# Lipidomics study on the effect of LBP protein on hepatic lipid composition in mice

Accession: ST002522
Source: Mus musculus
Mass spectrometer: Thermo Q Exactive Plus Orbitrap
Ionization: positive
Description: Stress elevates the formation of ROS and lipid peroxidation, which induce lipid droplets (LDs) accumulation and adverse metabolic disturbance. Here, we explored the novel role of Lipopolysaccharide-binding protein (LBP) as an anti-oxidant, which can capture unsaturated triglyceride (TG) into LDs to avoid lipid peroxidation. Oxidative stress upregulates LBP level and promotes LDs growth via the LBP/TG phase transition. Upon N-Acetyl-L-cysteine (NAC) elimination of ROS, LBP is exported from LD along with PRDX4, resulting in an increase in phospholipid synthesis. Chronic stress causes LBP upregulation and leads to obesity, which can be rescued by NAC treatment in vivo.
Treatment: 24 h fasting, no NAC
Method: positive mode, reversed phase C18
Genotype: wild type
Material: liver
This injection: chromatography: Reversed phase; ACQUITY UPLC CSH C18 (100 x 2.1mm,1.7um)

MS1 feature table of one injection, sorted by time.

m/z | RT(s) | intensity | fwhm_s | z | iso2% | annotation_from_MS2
218.943 | 994 | 2.5e7 | 11 | - | - |
1757.550 | 995 | 2.8e7 | 9 | 1 | 70 |
984.895 | 996 | 2.2e7 | 11 | 1 | - |
900.799 | 998 | 3.0e9 | 10 | 1 | 22 |
603.534 | 998 | 2.4e7 | 11 | 1 | - |
225.203 | 998 | 2.0e7 | 9 | 2 | - |
225.196 | 998 | 3.2e7 | 11 | 2 | - |
912.799 | 998 | 2.9e7 | 5 | 1 | - | TG 55:5, C58H102O6 [M+NH4]+
225.447 | 998 | 2.1e7 | 10 | - | - |
976.831 | 999 | 5.8e7 | 5 | 1 | - | TG 60:8, C63H106O6 [M+NH4]+
950.815 | 1000 | 2.3e8 | 5 | 1 | - |
924.799 | 1000 | 2.3e8 | 4 | 1 | - | TG 56:6, C59H102O6 [M+NH4]+
836.769 | 1002 | 6.0e7 | 5 | 1 | 18 | TG 49:1, C52H98O6 [M+NH4]+
369.350 | 1003 | 8.8e7 | 4 | 1 | - | C27H45+
666.618 | 1003 | 4.5e7 | 4 | 1 | - | CE 18:2, C45H76O2 [M+NH4]+
888.799 | 1005 | 9.9e8 | 4 | 1 | 21 | TG 53:3, C56H102O6 [M+NH4]+
914.814 | 1005 | 3.8e8 | 6 | 1 | 26 | TG 55:4, C58H104O6 [M+NH4]+
862.784 | 1005 | 3.4e8 | 5 | 1 | 18 |
978.846 | 1005 | 7.0e7 | 8 | 1 | 36 | TG 60:7, C63H108O6 [M+NH4]+
952.830 | 1006 | 3.8e8 | 9 | 1 | 27 | TG 58:6, C61H106O6 [M+NH4]+
940.829 | 1006 | 3.0e7 | 6 | 1 | - | TG 57:5, C60H106O6 [M+NH4]+
926.814 | 1007 | 1.1e9 | 5 | 1 | - | TG 56:5, C59H104O6 [M+NH4]+
577.518 | 1010 | 1.2e8 | 5 | 1 | - | C37H69O4+
603.534 | 1010 | 8.9e7 | 7 | 1 | - | C39H71O4+
1735.566 | 1010 | 2.9e7 | 7 | 1 | 69 |
219.447 | 1010 | 2.3e7 | 7 | - | - |
1709.550 | 1010 | 2.3e7 | 4 | 1 | 72 |
960.893 | 1010 | 2.3e7 | 7 | 1 | - |
876.800 | 1012 | 3.9e9 | 7 | 1 | 20 | TG 52:2, C55H102O6 [M+NH4]+
850.784 | 1012 | 1.1e9 | 5 | 1 | 19 |
824.769 | 1012 | 7.6e7 | 4 | 1 | 24 |
219.196 | 1012 | 4.2e7 | 7 | 2 | - |
219.203 | 1012 | 2.7e7 | 7 | 2 | - |
551.503 | 1012 | 2.0e7 | 5 | 1 | - | C35H67O4+
928.830 | 1012 | 6.7e8 | 9 | 1 | 25 | TG 56:4, C59H106O6 [M+NH4]+
902.814 | 1014 | 2.8e9 | 8 | 1 | 22 | TG 54:3, C57H104O6 [M+NH4]+
778.763 | 1014 | 5.4e7 | 6 | 1 | 14 |
225.700 | 1014 | 3.1e7 | 8 | 2 | - |
761.737 | 1014 | 3.1e7 | 5 | 1 | - |
601.518 | 1014 | 2.1e7 | 5 | 1 | - | C39H69O4+
1762.586 | 1014 | 2.1e7 | 8 | 1 | - |
225.951 | 1014 | 2.0e7 | 7 | - | - |
752.748 | 1015 | 1.9e7 | 4 | 1 | 15 |
940.830 | 1017 | 1.8e7 | 5 | 1 | - | TG 57:5, C60H106O6 [M+NH4]+
978.846 | 1018 | 2.6e7 | 6 | 1 | - | TG 60:7, C63H108O6 [M+NH4]+
980.862 | 1019 | 4.6e7 | 10 | 1 | - | TG 60:6, C63H110O6 [M+NH4]+
953.834 | 1019 | 3.6e7 | 5 | - | - |
954.846 | 1020 | 1.3e8 | 12 | 1 | - | TG 58:5, C61H108O6 [M+NH4]+
890.815 | 1021 | 4.0e8 | 6 | 1 | 22 | TG 53:2, C56H104O6 [M+NH4]+
864.800 | 1021 | 1.7e8 | 5 | 1 | 20 | TG 51:1, C54H102O6 [M+NH4]+
838.785 | 1021 | 1.9e7 | 4 | 1 | - | TG 49:0, C52H100O6 [M+NH4]+
916.830 | 1022 | 3.0e8 | 7 | 1 | 26 | TG 55:3, C58H106O6 [M+NH4]+
942.846 | 1022 | 4.6e7 | 7 | 1 | - | TG 57:4, C60H108O6 [M+NH4]+
860.805 | 1022 | 4.1e7 | 5 | 1 | 18 | C55H106NO5+
834.789 | 1022 | 2.8e7 | 5 | 1 | 14 | C53H100O5 [M+NH4]+
872.769 | 1024 | 9.7e7 | 12 | 1 | - |
898.783 | 1024 | 8.5e7 | 13 | 1 | - | TG 54:5, C57H100O6 [M+NH4]+
896.769 | 1024 | 5.1e7 | 9 | 1 | - |
886.821 | 1024 | 3.2e7 | 7 | 1 | - | C57H108NO5+
922.784 | 1024 | 2.1e7 | 9 | 1 | - |
1319.232 | 1025 | 4.5e7 | 4 | 1 | - |
668.633 | 1025 | 4.1e7 | 5 | 1 | - | CE 18:1, C45H78O2 [M+NH4]+
369.351 | 1026 | 3.2e8 | 5 | 1 | 4 | C27H45+
904.830 | 1028 | 1.6e9 | 6 | 1 | 23 | TG 54:2, C57H106O6 [M+NH4]+
930.845 | 1028 | 7.0e8 | 8 | 1 | 27 |
912.835 | 1028 | 2.1e7 | 10 | 1 | - | C59H106O5 [M+NH4]+
878.815 | 1029 | 1.3e9 | 5 | 1 | 20 |
852.800 | 1029 | 1.7e8 | 5 | 1 | 19 |
956.862 | 1029 | 1.3e8 | 9 | 1 | 34 | TG 58:4, C61H110O6 [M+NH4]+
605.550 | 1029 | 3.6e7 | 5 | 1 | 10 | C39H73O4+
579.534 | 1029 | 2.1e7 | 5 | 1 | 14 |
988.925 | 1029 | 2.1e7 | 11 | 1 | 25 | C63H122NO6+
982.878 | 1030 | 3.7e7 | 9 | 1 | - | C63H116NO6+
806.795 | 1030 | 2.0e7 | 5 | 1 | 30 |
780.779 | 1032 | 4.2e7 | 5 | 1 | 15 |
763.752 | 1032 | 3.0e7 | 5 | 1 | 14 |
1153.009 | 1033 | 2.1e7 | 8 | 1 | - |
918.846 | 1036 | 1.2e8 | 6 | 1 | 26 | TG 55:2, C58H108O6 [M+NH4]+
892.831 | 1036 | 1.0e8 | 6 | 1 | 20 | TG 53:1, C56H106O6 [M+NH4]+
836.805 | 1036 | 7.7e7 | 6 | 1 | 19 |
563.539 | 1036 | 2.4e7 | 4 | 1 | - |
862.821 | 1037 | 7.1e7 | 7 | 1 | 22 | C55H104O5 [M+NH4]+
944.862 | 1037 | 4.4e7 | 8 | 1 | 43 | TG 57:3, C60H110O6 [M+NH4]+
888.837 | 1038 | 4.1e7 | 7 | 1 | 27 | C57H110NO5+
914.852 | 1040 | 2.6e7 | 9 | 1 | - |
1129.009 | 1041 | 2.0e7 | 8 | 1 | - |
932.862 | 1042 | 2.9e8 | 6 | 1 | 27 | TG 56:2, C59H110O6 [M+NH4]+
958.877 | 1042 | 1.3e8 | 8 | 1 | 34 | C61H116NO6+
984.894 | 1042 | 6.8e7 | 8 | 1 | 31 | TG 60:4, C63H114O6 [M+NH4]+
906.846 | 1044 | 3.4e8 | 4 | 1 | 23 | TG 54:1, C57H108O6 [M+NH4]+
880.829 | 1044 | 1.9e8 | 4 | 1 | 17 | TG 52:0, C55H106O6 [M+NH4]+
1155.024 | 1044 | 2.3e7 | 8 | 1 | - |
946.877 | 1049 | 2.2e7 | 7 | 1 | - | C60H116NO6+
920.861 | 1049 | 2.1e7 | 6 | 1 | 24 | C58H114NO6+
864.837 | 1050 | 7.0e7 | 5 | 1 | 21 | C55H106O5 [M+NH4]+
890.852 | 1052 | 5.7e7 | 5 | 1 | 21 | C57H112NO5+
916.867 | 1052 | 4.1e7 | 6 | 1 | 28 |
838.821 | 1052 | 3.1e7 | 5 | 1 | 19 | C53H104O5 [M+NH4]+
960.893 | 1055 | 6.7e7 | 6 | 1 | 31 | C61H118NO6+
908.861 | 1057 | 5.9e7 | 5 | 1 | 20 | TG 54:0, C57H110O6 [M+NH4]+
934.877 | 1057 | 5.1e7 | 5 | 1 | 27 |
986.909 | 1057 | 5.0e7 | 7 | 1 | 30 | TG 60:3, C63H116O6 [M+NH4]+
892.868 | 1063 | 4.8e7 | 5 | 1 | 22 | C57H114NO5+
918.883 | 1063 | 2.8e7 | 6 | 1 | 28 | C59H116NO5+
944.900 | 1063 | 2.1e7 | 6 | 1 | 25 |
866.853 | 1064 | 2.6e7 | 5 | 1 | 19 |
988.924 | 1068 | 2.3e7 | 6 | 1 | 26 | TG 60:2, C63H118O6 [M+NH4]+
962.908 | 1068 | 2.1e7 | 9 | 1 | 25 | C61H120NO6+
1195.123 | 1073 | 1.1e8 | 5 | 1 | 45 |
1151.045 | 1073 | 2.0e7 | 6 | 1 | 41 |
1066.951 | 1074 | 8.1e7 | 8 | 1 | 31 |
920.900 | 1074 | 1.9e7 | 5 | 1 | 23 | C59H118NO5+
1263.184 | 1085 | 2.9e8 | 6 | 1 | 49 |
1066.951 | 1087 | 5.8e7 | 6 | 1 | 31 |
1151.045 | 1087 | 2.9e7 | 5 | 1 | 34 |
1123.035 | 1089 | 2.0e7 | 3 | 1 | 35 |
1066.951 | 1095 | 9.9e7 | 5 | 1 | 31 |
1151.045 | 1095 | 6.9e7 | 5 | 1 | 39 |
1137.030 | 1095 | 2.4e7 | 6 | 1 | 33 |
1331.246 | 1096 | 2.9e8 | 5 | 1 | 55 |
1399.309 | 1105 | 1.3e8 | 5 | 1 | 59 |
1467.372 | 1115 | 2.2e7 | 5 | 1 | 64 |
1457.351 | 1137 | 2.6e7 | 5 | 1 | 64 |
1525.412 | 1147 | 8.5e7 | 5 | 1 | 70 |
1527.427 | 1155 | 3.0e7 | 7 | 1 | 67 |
1593.476 | 1156 | 6.1e7 | 5 | 1 | 77 |
1501.413 | 1156 | 2.8e7 | 5 | 1 | 64 |
874.783 | 1157 | 2.1e8 | 5 | 1 | - |
872.769 | 1157 | 1.6e8 | 5 | 1 | - |
898.782 | 1157 | 1.4e8 | 5 | 1 | - | TG 54:5, C57H100O6 [M+NH4]+
900.797 | 1157 | 1.2e8 | 5 | 1 | - |
896.768 | 1157 | 8.8e7 | 5 | 1 | - |
902.812 | 1157 | 6.3e7 | 5 | 1 | - |
848.768 | 1157 | 5.3e7 | 5 | 1 | - |
922.782 | 1157 | 3.9e7 | 5 | 1 | - |
920.768 | 1157 | 3.4e7 | 5 | 1 | - |
924.797 | 1157 | 2.9e7 | 5 | 1 | - |
870.754 | 1157 | 2.9e7 | 5 | 1 | - |
846.753 | 1157 | 2.1e7 | 5 | 1 | - |
926.813 | 1157 | 2.0e7 | 5 | 1 | - | TG 56:5, C59H104O6 [M+NH4]+
1596.494 | 1163 | 3.5e7 | 7 | 1 | 25 |
1569.475 | 1166 | 2.3e7 | 5 | 1 | 78 |
872.769 | 1191 | 8.7e7 | 5 | - | - |
898.782 | 1191 | 8.5e7 | 5 | 1 | - | TG 54:5, C57H100O6 [M+NH4]+
896.768 | 1191 | 5.2e7 | 5 | 1 | - |
922.783 | 1191 | 2.3e7 | 5 | 1 | - |
874.784 | 1238 | 2.1e8 | 5 | 1 | - |
900.798 | 1238 | 1.4e8 | 5 | 1 | - |
872.770 | 1238 | 1.4e8 | 5 | 1 | - |
898.783 | 1238 | 1.3e8 | 5 | 1 | - |
876.797 | 1238 | 1.2e8 | 5 | 1 | - |
902.812 | 1238 | 9.0e7 | 5 | 1 | - |
896.769 | 1238 | 7.5e7 | 5 | 1 | - |
848.769 | 1238 | 5.5e7 | 5 | 1 | - |
922.782 | 1238 | 3.8e7 | 5 | 1 | - |
850.783 | 1238 | 3.6e7 | 5 | 1 | 19 |
924.798 | 1238 | 3.5e7 | 5 | 1 | - |
926.813 | 1238 | 3.3e7 | 5 | 1 | - | TG 56:5, C59H104O6 [M+NH4]+
928.829 | 1238 | 2.8e7 | 5 | 1 | - |
920.768 | 1238 | 2.7e7 | 5 | 1 | - |
870.755 | 1238 | 2.4e7 | 5 | 1 | - |
846.754 | 1238 | 2.0e7 | 5 | 1 | - |
874.783 | 1247 | 5.3e7 | 7 | 1 | - |
900.798 | 1247 | 4.1e7 | 8 | 1 | - |
872.769 | 1247 | 3.6e7 | 8 | 1 | - |
898.784 | 1247 | 3.6e7 | 7 | 1 | - |
876.798 | 1247 | 3.3e7 | 7 | 1 | - |
902.813 | 1247 | 2.9e7 | 8 | 1 | - |
896.768 | 1247 | 2.1e7 | 7 | 1 | - |
758.568 | 1258 | 2.5e7 | 5 | 1 | - | C42H81NO8P+
782.568 | 1258 | 2.1e7 | 7 | 1 | 28 |
806.568 | 1258 | 2.0e7 | 7 | 1 | 22 | C46H81NO8P+
